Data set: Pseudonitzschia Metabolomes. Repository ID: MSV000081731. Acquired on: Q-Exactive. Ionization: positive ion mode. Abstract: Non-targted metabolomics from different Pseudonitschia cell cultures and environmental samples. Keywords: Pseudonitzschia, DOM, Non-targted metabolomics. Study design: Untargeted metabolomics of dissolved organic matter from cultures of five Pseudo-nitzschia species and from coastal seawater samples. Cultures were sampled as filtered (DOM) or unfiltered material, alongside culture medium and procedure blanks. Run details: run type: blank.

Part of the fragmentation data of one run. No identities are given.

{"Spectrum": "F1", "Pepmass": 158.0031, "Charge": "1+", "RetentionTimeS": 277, "peaks": [[125.003,100],[106.992,48],[97.008,43],[78.997,12],[148.019,2],[158.003,2]]}

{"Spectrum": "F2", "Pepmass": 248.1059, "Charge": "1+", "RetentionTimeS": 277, "peaks": [[175.001,100],[243.100,35],[224.928,33],[193.012,15],[198.018,8],[156.991,6],[173.006,4],[176.981,4],[225.090,3],[182.023,3]]}

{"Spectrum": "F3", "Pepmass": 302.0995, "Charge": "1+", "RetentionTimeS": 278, "peaks": [[279.084,100],[182.990,72],[194.990,59],[176.980,5],[166.995,4],[261.072,4],[184.970,3],[302.100,3],[173.006,2]]}

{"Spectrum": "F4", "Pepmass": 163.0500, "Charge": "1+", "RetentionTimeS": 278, "peaks": [[140.030,100],[163.046,53],[122.019,11],[138.034,8],[139.986,5],[97.008,2]]}

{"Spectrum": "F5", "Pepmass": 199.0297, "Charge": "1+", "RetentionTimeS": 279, "peaks": [[125.003,100],[158.003,49],[106.992,45],[176.014,29],[97.008,18],[78.997,5],[148.019,3]]}

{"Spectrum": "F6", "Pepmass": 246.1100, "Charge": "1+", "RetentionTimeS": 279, "peaks": [[173.006,100],[241.105,38],[154.995,12],[157.011,7],[174.985,6],[158.990,5],[223.094,4],[228.233,3],[196.022,2]]}

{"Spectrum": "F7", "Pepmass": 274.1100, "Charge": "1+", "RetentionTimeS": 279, "peaks": [[182.990,100],[166.995,92],[251.089,83],[173.006,26],[168.975,13],[154.995,4],[174.986,3],[206.006,2],[190.011,2]]}

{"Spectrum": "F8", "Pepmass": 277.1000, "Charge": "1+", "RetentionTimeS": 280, "peaks": [[230.957,100],[212.947,79],[84.960,50],[168.991,32],[254.087,32],[184.986,24],[169.991,21],[277.103,18],[185.986,14],[175.002,14],[176.001,7],[102.970,6],[253.086,5],[235.963,4]]}

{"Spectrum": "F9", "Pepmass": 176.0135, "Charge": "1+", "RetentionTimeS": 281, "peaks": [[125.003,100],[106.992,39],[97.008,27],[158.003,24],[176.014,17],[166.029,11],[148.019,10],[78.997,5],[138.034,3],[130.008,3]]}

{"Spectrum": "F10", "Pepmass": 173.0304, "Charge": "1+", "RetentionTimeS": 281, "peaks": [[150.014,100],[122.019,66],[132.004,22],[99.003,12],[173.030,3],[97.008,2]]}

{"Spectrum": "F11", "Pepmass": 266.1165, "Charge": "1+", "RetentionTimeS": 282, "peaks": [[175.002,100],[243.101,66],[266.116,59],[196.962,22],[214.973,22],[193.012,13],[198.017,12],[242.968,11],[224.957,11],[156.991,7],[248.105,6],[182.023,6],[176.981,5],[225.090,4]]}

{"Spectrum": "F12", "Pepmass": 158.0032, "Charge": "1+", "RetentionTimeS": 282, "peaks": [[125.003,100],[106.992,46],[97.008,42],[78.997,10],[148.019,3]]}
